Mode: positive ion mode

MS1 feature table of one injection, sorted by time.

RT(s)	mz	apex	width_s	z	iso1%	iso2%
3292	497.111	7.4e3	17	-	-	-
3294	924.272	1.2e4	25	1	87	-
3294	1140.586	5.8e3	12	-	-	-
3295	540.447	2.4e4	7	-	-	-
3295	1287.171	9.0e3	20	-	-	-
3295	1133.743	7.3e3	8	-	-	-
3297	842.672	3.1e4	17	1	47	-
3297	1139.734	1.0e4	14	-	-	-
3297	729.368	8.5e3	12	-	-	-
3297	1126.619	8.2e3	20	-	-	-
3302	380.022	3.8e4	11	1	26	-
3302	377.032	3.1e4	13	-	-	-
3302	189.015	2.6e4	18	-	-	-
3302	469.354	2.4e4	128	-	-	-
3302	539.613	2.0e4	12	-	-	-
3302	269.813	1.9e4	20	-	-	-
3302	608.268	1.2e4	35	-	-	-
3304	304.646	3.8e4	8	-	-	-
3304	189.019	3.7e4	8	-	-	-
3304	188.018	3.6e4	14	-	-	-
3304	304.636	3.6e4	13	-	-	-
3304	405.210	3.4e4	12	-	-	-
3304	188.017	3.3e4	13	-	-	-
3304	189.018	3.0e4	11	-	-	-
3304	270.307	3.0e4	6	-	-	-
3304	834.409	2.7e4	11	2	100	-
3304	579.271	2.4e4	8	-	-	-
3304	270.474	2.0e4	8	-	-	-
3304	117.590	1.8e4	11	-	-	-
3304	117.589	1.8e4	16	-	-	-
3304	189.016	1.7e4	16	-	-	-
3304	117.590	1.6e4	29	-	-	-
3304	657.266	1.6e4	15	-	-	-
3304	270.301	9.8e3	11	-	-	-
3305	405.196	3.3e4	16	-	-	-
3305	405.451	1.7e4	9	-	-	-
3305	843.456	1.6e4	11	-	-	-
3305	304.629	1.4e4	9	-	-	-
3305	405.205	1.1e4	14	-	-	-
3305	117.591	1.0e4	27	-	-	-
3305	405.186	9.1e3	6	-	-	-
3307	405.201	2.2e4	12	-	-	-
3307	1102.615	1.5e4	13	-	-	-
3308	382.029	3.6e4	5	-	-	-
3308	1114.554	3.2e4	20	2	174	-
3308	1080.889	2.8e4	15	3	101	-
3308	1080.220	2.5e4	11	-	-	-
3308	570.326	1.7e4	12	-	-	-
3308	541.617	1.5e4	8	-	-	-
3308	811.458	1.5e4	14	-	-	-
3308	382.039	7.5e3	9	-	-	-
3308	810.303	7.1e3	12	-	-	-
3310	307.989	1.3e4	11	-	-	-
3311	819.917	9.1e3	17	-	-	-
3311	309.000	7.8e3	9	-	-	-
3311	310.994	6.7e3	35	-	-	-
3313	307.989	1.7e4	24	-	-	-
3313	154.999	7.3e3	32	-	-	-
3314	154.000	1.5e4	11	-	-	-
3314	534.937	1.4e4	15	-	-	-
3314	1124.651	1.3e4	11	-	-	-
3319	265.953	3.5e4	11	-	-	-
3319	312.998	2.4e4	27	-	-	-
3321	153.999	7.5e3	35	-	-	-
3321	611.268	5.8e3	12	-	-	-
3321	304.629	5.5e3	18	-	-	-
3322	154.997	6.5e3	37	-	-	-
3322	308.977	5.8e3	18	-	-	-
3324	818.898	7.0e3	41	-	-	-
3325	154.000	2.0e4	14	-	-	-
3325	309.986	1.2e4	20	-	-	-
3325	154.999	1.1e4	11	-	-	-
3325	1081.560	7.2e3	38	-	-	-
3325	405.470	5.6e3	23	-	-	-
3327	405.698	6.2e3	38	-	-	-
3328	821.892	5.5e3	15	-	-	-
3330	312.001	5.3e3	21	-	-	-
3331	818.397	6.5e3	17	-	-	-
3334	267.951	3.5e4	24	-	-	-
3334	308.007	1.3e4	6	-	-	-
3337	1495.744	9.3e3	18	-	-	-
3337	269.948	9.3e3	26	-	-	-
3337	822.412	5.3e3	24	-	-	-
3340	309.004	3.9e4	12	-	-	-
3340	304.628	6.3e3	24	-	-	-
3343	1115.023	5.6e3	12	-	-	-
3348	265.954	3.0e4	11	-	-	-
3354	304.637	3.9e4	6	-	-	-
3354	551.354	3.7e4	9	-	-	-
3354	834.412	3.6e4	8	2	126	-
3354	405.461	3.5e4	6	-	-	-
3354	829.895	3.1e4	6	-	-	-
3354	1362.271	3.1e4	8	-	-	-
3354	307.989	3.1e4	6	-	-	-
3354	562.341	2.3e4	8	-	-	-
3354	154.999	2.2e4	8	-	-	-
3354	379.039	2.2e4	8	-	-	-
3354	579.272	2.2e4	8	-	-	-
3354	313.992	2.0e4	6	-	-	-
3354	657.268	1.9e4	8	-	-	-
3354	269.948	1.9e4	8	-	-	-
3354	1080.226	1.7e4	14	3	116	-
3354	1116.061	1.7e4	12	-	-	-
3354	626.346	1.6e4	12	-	-	-
3354	308.009	1.5e4	8	-	-	-
3354	153.999	1.5e4	6	-	-	-
3354	405.220	1.5e4	9	-	-	-
3354	154.001	1.5e4	6	-	-	-
3354	811.459	1.4e4	8	-	-	-
3354	541.616	1.4e4	8	-	-	-
3354	203.097	1.4e4	8	-	-	-
3354	203.095	1.3e4	12	-	-	-
3354	611.301	1.3e4	8	-	-	-
3354	1124.723	1.3e4	74	-	-	-
3354	642.276	1.1e4	8	-	-	-
3354	154.002	1.1e4	11	-	-	-
3354	117.590	1.1e4	8	-	-	-
3354	1120.732	1.0e4	17	-	-	-
3354	611.268	1.0e4	8	-	-	-
3354	608.267	1.0e4	9	-	-	-
3354	550.854	9.7e3	9	-	-	-
3354	1101.558	9.1e3	9	-	-	-
3354	155.000	8.8e3	5	-	-	-
3354	117.590	8.7e3	8	-	-	-
3354	381.036	8.5e3	23	-	-	-
3354	1141.664	8.1e3	22	-	-	-
3354	378.028	8.0e3	9	-	-	-
3354	812.919	7.9e3	24	-	-	-
3354	405.698	7.8e3	9	-	-	-
3354	812.376	7.4e3	8	-	-	-
3354	313.002	7.2e3	9	-	-	-
3354	405.186	6.7e3	12	-	-	-
3354	405.204	6.7e3	20	-	-	-
3354	818.863	6.7e3	8	-	-	-
3354	312.005	6.5e3	15	-	-	-
3354	307.984	6.4e3	12	-	-	-
3354	311.007	5.6e3	19	-	-	-
3354	305.147	5.2e3	21	-	-	-
3363	236.184	2.8e4	8	-	-	-
3363	610.273	1.9e4	24	-	-	-
3373	1102.617	7.4e3	46	-	-	-
3376	1217.521	5.9e3	16	-	-	-
3379	1101.618	1.3e4	19	-	-	-
3381	309.986	7.5e3	22	-	-	-
3381	313.992	6.5e3	29	-	-	-
3381	1115.023	5.4e3	19	-	-	-
3382	267.951	1.5e4	5	-	-	-
3387	235.179	3.1e4	14	-	-	-
3387	269.948	8.0e3	14	-	-	-
3389	310.998	6.5e3	22	-	-	-
3392	812.419	1.1e4	13	-	-	-
3392	379.038	6.8e3	10	-	-	-
3398	380.032	1.5e4	6	-	-	-
3401	313.992	8.2e3	11	-	-	-
3401	1081.222	8.1e3	14	-	-	-
3403	269.948	6.9e3	18	-	-	-
3408	312.998	9.3e3	10	-	-	-
3413	309.986	6.0e3	13	-	-	-
